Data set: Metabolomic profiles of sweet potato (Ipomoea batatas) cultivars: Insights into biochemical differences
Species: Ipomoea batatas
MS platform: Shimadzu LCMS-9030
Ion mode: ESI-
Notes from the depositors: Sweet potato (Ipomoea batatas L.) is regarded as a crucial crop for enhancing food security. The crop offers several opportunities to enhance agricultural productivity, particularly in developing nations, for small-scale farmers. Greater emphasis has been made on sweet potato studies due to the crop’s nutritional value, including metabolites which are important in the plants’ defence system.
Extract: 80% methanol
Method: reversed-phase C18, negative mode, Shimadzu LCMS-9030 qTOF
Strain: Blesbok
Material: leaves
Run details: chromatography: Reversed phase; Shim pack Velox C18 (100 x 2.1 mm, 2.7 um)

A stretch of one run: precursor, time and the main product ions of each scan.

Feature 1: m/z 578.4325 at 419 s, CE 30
225.007,999
226.011,324
164.986,322
299.045,230
578.429,166
300.047,145
152.986,142
148.991,123
206.996,115
278.221,112
165.988,71
125.024,67
277.218,57

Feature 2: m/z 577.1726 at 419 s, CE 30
225.007,999
164.986,305
299.045,272
206.997,127
152.986,115
277.218,115
148.991,82
125.024,68
134.975,50

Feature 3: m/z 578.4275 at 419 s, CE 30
225.008,999
226.011,368
164.986,328
578.429,308
299.043,294
300.047,148
206.997,124
152.986,115
148.991,115
278.221,108
165.988,96
125.024,74

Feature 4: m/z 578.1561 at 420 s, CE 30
225.007,999
226.010,405
164.986,321
299.046,255
206.997,159
300.048,129
148.991,109
125.024,103
152.986,96
278.221,90

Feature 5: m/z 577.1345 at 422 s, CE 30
225.008,999
164.986,290
299.044,227
152.986,122
206.997,108
148.991,97
277.217,86
125.024,74
134.976,51

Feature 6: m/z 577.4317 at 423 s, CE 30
225.007,999
164.986,307
299.044,272
577.427,226
277.218,113
125.024,109
206.996,97
152.986,94
148.990,92

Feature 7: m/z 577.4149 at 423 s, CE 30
225.008,999
164.986,260
577.414,234
299.045,223
277.216,113
152.985,95
206.996,94
148.991,90
125.024,79

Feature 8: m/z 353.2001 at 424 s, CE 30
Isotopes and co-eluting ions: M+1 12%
353.200,999
191.053,185
200.681,75

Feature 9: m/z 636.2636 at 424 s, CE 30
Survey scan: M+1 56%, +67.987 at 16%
116.928,999
578.271,114

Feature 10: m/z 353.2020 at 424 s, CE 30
353.201,999
191.055,215

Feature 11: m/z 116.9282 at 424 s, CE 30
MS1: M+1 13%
100.926,999

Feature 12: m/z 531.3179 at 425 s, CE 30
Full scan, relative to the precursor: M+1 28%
281.250,999
178.883,234

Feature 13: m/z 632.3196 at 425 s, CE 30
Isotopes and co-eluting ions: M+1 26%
112.986,999

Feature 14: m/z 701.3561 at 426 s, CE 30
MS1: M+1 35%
701.359,999
173.045,826
351.070,271
502.099,151
509.288,88

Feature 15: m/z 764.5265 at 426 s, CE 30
563.653,999
764.533,727
561.655,550

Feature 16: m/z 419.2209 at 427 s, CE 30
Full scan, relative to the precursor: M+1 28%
251.202,999

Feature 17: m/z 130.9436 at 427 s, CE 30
100.933,999

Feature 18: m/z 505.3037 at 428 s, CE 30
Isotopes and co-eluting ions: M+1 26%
255.232,999
277.216,988
505.303,275
280.237,266
152.993,165
249.059,152
279.236,135
113.025,123

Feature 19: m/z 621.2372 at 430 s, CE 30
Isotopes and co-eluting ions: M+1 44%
501.236,999
545.217,400
486.209,340
516.183,249

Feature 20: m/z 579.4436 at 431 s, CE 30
225.008,999
164.987,234
299.044,206
279.233,144
243.018,114
206.998,112
152.986,100
579.447,90
148.991,64
182.996,58
125.024,55
122.975,41

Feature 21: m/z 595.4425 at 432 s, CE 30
152.996,999
279.233,909
315.049,390
241.012,368
223.001,157
259.024,38
171.006,37
279.326,27
595.448,24
333.059,23
153.084,19
153.061,15
315.149,11

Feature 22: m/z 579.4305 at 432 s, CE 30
225.008,999
164.986,257
299.045,242
279.232,157
152.986,135
243.018,121
206.997,109
579.429,90
148.992,69
125.024,68
134.975,56
122.976,46
225.098,43
182.997,41

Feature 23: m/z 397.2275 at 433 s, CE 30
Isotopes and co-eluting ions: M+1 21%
397.227,999

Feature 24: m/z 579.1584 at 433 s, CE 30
225.007,999
164.986,243
299.044,231
279.233,148
152.986,118
206.997,98
243.018,96
125.024,74
148.991,68

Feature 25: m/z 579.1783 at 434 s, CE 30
225.007,999
164.986,222
299.044,211
279.233,137
579.183,113
125.024,100
152.986,99
206.997,98
243.019,84
148.990,76
182.997,37

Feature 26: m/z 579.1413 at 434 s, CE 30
225.008,999
164.986,240
299.044,210
279.233,176
152.986,119
206.997,90
579.148,83
243.018,83
148.991,72
125.024,50
182.996,44

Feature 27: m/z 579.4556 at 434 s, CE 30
225.007,999
164.986,249
299.045,223
279.233,151
206.997,133
243.018,104
152.986,95
148.991,73
125.024,69
182.997,45
122.976,45

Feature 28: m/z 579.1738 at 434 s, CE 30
225.007,999
299.045,254
164.986,235
279.233,148
152.986,114
243.017,111
206.997,102
148.991,83
125.024,79
182.997,53
122.975,43
134.975,42

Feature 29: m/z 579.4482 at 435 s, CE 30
225.008,999
299.045,238
164.986,236
579.448,196
279.232,154
152.986,131
206.997,93
148.991,80
243.017,79
125.023,72
182.997,44

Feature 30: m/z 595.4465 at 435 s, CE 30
152.995,999
279.233,982
315.049,391
241.012,362
223.002,165
259.022,35
333.058,35
279.327,34
171.006,30
153.062,15
279.351,15
153.078,15
153.070,13
595.453,11

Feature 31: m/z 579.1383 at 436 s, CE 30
225.008,999
164.986,249
299.045,239
279.233,157
152.986,107
206.997,96
148.991,92
243.018,74
125.024,62
182.996,54

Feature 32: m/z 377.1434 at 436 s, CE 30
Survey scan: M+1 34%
116.928,999

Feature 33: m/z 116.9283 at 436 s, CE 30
100.925,999

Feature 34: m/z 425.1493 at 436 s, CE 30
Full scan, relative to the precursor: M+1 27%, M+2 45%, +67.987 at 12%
287.129,999

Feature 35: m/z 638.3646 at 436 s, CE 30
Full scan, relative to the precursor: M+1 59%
360.140,999
361.147,345
638.367,280
343.141,133
277.218,103
580.285,73
342.131,59

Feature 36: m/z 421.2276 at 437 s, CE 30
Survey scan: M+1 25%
291.095,999

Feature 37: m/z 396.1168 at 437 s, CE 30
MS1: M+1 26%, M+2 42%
118.899,999
119.907,320
103.913,287

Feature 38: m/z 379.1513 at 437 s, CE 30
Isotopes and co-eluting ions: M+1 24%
311.169,999
183.013,108
118.927,100
116.929,87

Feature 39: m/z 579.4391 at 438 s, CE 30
225.007,999
164.986,276
299.045,240
279.234,146
152.986,130
243.018,104
148.991,81
206.997,70
125.024,66
134.976,56
122.975,51
182.997,50
225.093,48

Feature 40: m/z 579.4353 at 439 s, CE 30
225.008,999
579.443,333
164.986,265
299.044,217
279.234,149
152.986,103
206.996,96
243.019,93
148.992,80
122.975,60
125.025,59
182.997,57
134.976,38

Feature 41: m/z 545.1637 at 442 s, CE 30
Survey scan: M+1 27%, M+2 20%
477.282,999
178.884,704
193.909,574
164.904,470
194.916,429
167.010,292
545.163,278
250.943,255
249.933,231
178.921,207
152.996,169
151.018,160
210.910,159
277.219,158

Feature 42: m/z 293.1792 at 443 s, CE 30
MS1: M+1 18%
293.178,999
221.153,660

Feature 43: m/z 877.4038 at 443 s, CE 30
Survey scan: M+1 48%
541.319,999
715.371,656
173.046,481
877.406,449
335.076,259
179.034,112
513.104,80
264.855,38

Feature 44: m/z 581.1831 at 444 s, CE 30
277.217,999
236.925,339
445.238,262
581.181,147
152.996,141
116.928,126
278.938,126
206.914,122
172.955,117
166.983,114
227.005,112
205.908,109
171.006,103
179.892,101

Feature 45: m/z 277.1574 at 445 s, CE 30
209.871,999

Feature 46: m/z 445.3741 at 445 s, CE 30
277.218,999
185.022,31
277.337,19
110.985,17
233.228,15
275.202,13
167.011,12
259.207,12

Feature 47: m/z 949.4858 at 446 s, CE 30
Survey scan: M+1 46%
481.258,999
949.485,182
245.043,166
445.236,80
253.219,61

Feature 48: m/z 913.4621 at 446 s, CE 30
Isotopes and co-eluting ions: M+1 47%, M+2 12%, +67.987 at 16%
445.237,999
277.217,738
913.463,589
165.304,24

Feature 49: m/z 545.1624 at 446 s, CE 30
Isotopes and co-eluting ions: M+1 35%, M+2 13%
193.907,999
164.905,974
178.884,947
194.916,701
210.910,419
545.162,358
250.942,346
178.920,343
266.938,342
167.011,311
249.933,272
527.153,190
277.218,189
163.897,184

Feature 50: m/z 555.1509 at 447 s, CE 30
225.008,999
164.986,245
299.044,234
255.233,148
555.144,110
206.997,107
152.986,106
243.019,88
148.991,76
125.024,60
182.997,41
122.976,37
134.975,36
225.103,35

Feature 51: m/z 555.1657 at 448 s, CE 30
225.008,999
164.986,247
299.044,229
255.233,150
152.986,118
206.997,109
243.018,97
125.024,76
148.991,66
182.997,58
122.975,46
134.976,36

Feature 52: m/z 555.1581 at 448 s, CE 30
225.007,999
164.986,275
299.044,215
555.160,175
255.233,137
152.986,121
206.997,113
243.018,92
148.991,72
125.024,61
225.101,52
122.976,50
182.997,49
134.975,36

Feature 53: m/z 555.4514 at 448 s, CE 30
225.008,999
164.986,259
299.045,208
255.233,154
152.986,128
555.452,127
206.997,116
243.018,107
148.991,89
125.024,65
182.997,60
225.097,53
122.976,45
134.975,40

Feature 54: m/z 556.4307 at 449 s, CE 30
225.008,999
226.011,391
556.431,264
164.986,263
299.045,185
152.985,131
300.047,127
243.018,113
256.237,110
206.998,103
255.232,87
148.992,76
125.024,76
182.997,70

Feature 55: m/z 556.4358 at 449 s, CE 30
225.007,999
556.438,525
226.010,448
164.986,331
299.044,176
300.048,156
152.986,144
206.998,119
243.019,111
148.991,107
122.976,72
256.238,67
182.997,66
125.024,60

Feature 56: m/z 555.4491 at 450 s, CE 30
225.007,999
164.986,260
299.044,236
255.233,150
555.452,140
152.986,125
206.997,105
243.019,102
148.991,90
125.024,89
122.975,55
225.099,54
182.997,49
134.975,36

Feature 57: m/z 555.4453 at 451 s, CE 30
225.007,999
164.986,241
299.044,208
255.233,144
152.986,128
555.453,108
206.997,101
243.018,84
125.024,69
148.991,69
182.996,52
122.976,40
134.976,39
225.094,36

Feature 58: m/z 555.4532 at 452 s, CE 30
225.007,999
164.986,283
299.045,218
152.986,149
255.233,144
555.452,137
148.991,111
206.997,103
243.018,101
125.024,76
122.975,43
134.976,43
182.996,39

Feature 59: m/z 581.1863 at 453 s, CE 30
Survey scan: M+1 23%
277.217,999
445.236,201
236.926,175
581.181,128
310.962,83
179.892,75
278.937,72
203.087,61

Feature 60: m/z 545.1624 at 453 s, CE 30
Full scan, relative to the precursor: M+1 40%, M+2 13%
193.907,999
164.904,950
178.883,700
194.915,591
110.985,266
167.010,240
267.940,225
178.921,221
545.162,216
210.910,191
249.934,190
277.215,183
236.925,153
250.944,148

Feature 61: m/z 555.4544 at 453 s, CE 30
225.007,999
164.986,284
299.045,223
555.450,152
255.233,147
152.985,146
206.997,135
243.018,106
148.991,100
125.024,77
182.996,62
122.976,61
134.975,41

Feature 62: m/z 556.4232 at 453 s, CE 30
225.007,999
226.010,373
164.986,347
299.045,205
152.986,145
256.238,130
206.997,119
243.018,106
134.976,96
165.988,82
300.046,77
255.233,76
148.991,65
208.000,51

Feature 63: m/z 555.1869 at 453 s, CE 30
225.007,999
164.986,259
299.045,207
255.233,148
206.997,115
152.986,109
243.018,75
125.024,74
148.991,66
122.975,43
182.997,43
134.975,35

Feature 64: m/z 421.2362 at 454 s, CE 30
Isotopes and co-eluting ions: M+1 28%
253.217,999

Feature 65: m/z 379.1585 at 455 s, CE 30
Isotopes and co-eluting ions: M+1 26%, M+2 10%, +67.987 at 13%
116.928,999

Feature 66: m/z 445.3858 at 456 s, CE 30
277.218,999
167.011,84
277.327,40
110.985,32
185.022,24
259.207,16
275.202,13
233.227,11

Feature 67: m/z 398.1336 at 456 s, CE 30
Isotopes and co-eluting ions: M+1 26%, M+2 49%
118.899,999
135.902,490
362.156,365
119.908,357

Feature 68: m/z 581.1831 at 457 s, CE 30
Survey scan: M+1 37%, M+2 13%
277.217,999
236.927,349
445.236,313
205.908,225
206.914,201
581.182,168
163.897,145
171.006,134
490.143,133
278.937,117
167.012,108
473.145,99
116.928,94
298.959,81

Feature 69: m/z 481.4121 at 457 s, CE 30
152.996,999
245.043,894
253.217,258
171.006,146
227.033,105
153.062,19
245.129,16
153.078,14
245.148,14
245.138,13

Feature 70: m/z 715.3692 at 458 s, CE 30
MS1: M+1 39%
173.045,999
715.372,599
119.086,84
111.046,74
177.019,46

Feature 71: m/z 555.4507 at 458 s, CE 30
225.008,999
164.986,355
299.045,278
152.986,167
555.452,148
255.232,144
206.997,126
148.991,101
125.024,81
243.019,51
122.975,45
134.976,43

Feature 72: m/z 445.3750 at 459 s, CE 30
277.217,999
167.011,89
110.985,31
185.022,28
277.316,27
277.331,25
233.228,18
275.202,17
259.207,14

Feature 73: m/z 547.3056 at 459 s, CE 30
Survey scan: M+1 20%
379.285,999
347.258,99
185.019,36
200.219,18

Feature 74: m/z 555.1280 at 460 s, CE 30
225.007,999
164.986,277
299.045,261
152.986,118
206.997,103
255.232,102
125.025,67
134.975,64
148.991,63

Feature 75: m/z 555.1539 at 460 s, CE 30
225.007,999
164.986,295
299.044,290
152.986,125
148.991,104
255.234,101
206.997,100
125.024,89
134.975,61
555.148,60
122.976,49

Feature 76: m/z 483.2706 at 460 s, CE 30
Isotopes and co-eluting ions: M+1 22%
255.233,999
152.996,112
247.048,36
245.042,35
255.320,23
154.999,22
227.032,17
171.006,17
254.221,14
246.047,14
483.272,12
253.218,11
153.998,11

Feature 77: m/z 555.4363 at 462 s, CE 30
225.007,999
164.986,316
555.432,253
299.046,200
152.987,105
255.234,103
125.024,100
206.997,91
148.991,76
134.975,50

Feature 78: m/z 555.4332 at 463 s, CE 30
225.007,999
164.986,313
299.044,254
206.997,134
152.986,110
255.231,101
555.435,99
125.024,96
148.991,93
122.976,55

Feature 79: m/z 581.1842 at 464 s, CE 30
225.007,999
164.986,209
299.045,202
281.249,143
206.997,121
152.986,121
581.187,120
243.018,96
148.991,77
182.997,62
125.024,62

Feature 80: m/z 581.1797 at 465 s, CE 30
225.008,999
164.987,215
299.044,215
281.249,135
581.179,130
206.997,111
243.018,96
152.986,84
148.991,64
182.998,54
125.024,45

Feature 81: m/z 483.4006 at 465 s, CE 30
255.233,999
152.995,70
245.043,20
255.319,16

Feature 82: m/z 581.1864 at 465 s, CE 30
225.008,999
299.045,258
164.986,239
581.180,199
281.248,147
152.986,120
206.997,108
243.018,92
125.023,69
182.997,52
148.991,49

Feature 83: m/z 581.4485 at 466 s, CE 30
225.008,999
581.448,218
299.045,197
164.986,196
281.249,171
206.996,94
243.018,90
152.987,87
125.024,56
122.975,44
148.991,42

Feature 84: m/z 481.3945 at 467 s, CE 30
152.995,999
245.043,943
253.217,305
171.006,157
227.033,100
245.149,25
153.072,19
245.120,19
245.137,17
153.083,16
153.060,15
150.981,10

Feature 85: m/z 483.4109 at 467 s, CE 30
255.233,999
152.995,71
245.044,16
227.033,12
255.320,11
171.006,11

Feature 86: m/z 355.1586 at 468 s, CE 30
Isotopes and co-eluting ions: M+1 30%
116.928,999
100.933,234

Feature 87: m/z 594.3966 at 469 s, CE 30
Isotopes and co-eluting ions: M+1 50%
338.155,999
594.397,302
255.232,190
294.165,67

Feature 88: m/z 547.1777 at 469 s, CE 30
379.286,999
347.259,58
185.022,29
379.390,21
379.419,20
178.884,18
379.404,17
194.917,13
167.012,12

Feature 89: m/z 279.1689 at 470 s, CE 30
231.972,999

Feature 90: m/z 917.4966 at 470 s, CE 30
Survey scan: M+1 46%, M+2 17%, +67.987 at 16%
447.252,999
917.495,700
279.233,622
222.822,17

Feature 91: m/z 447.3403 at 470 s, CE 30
279.233,999
185.022,20
110.985,12
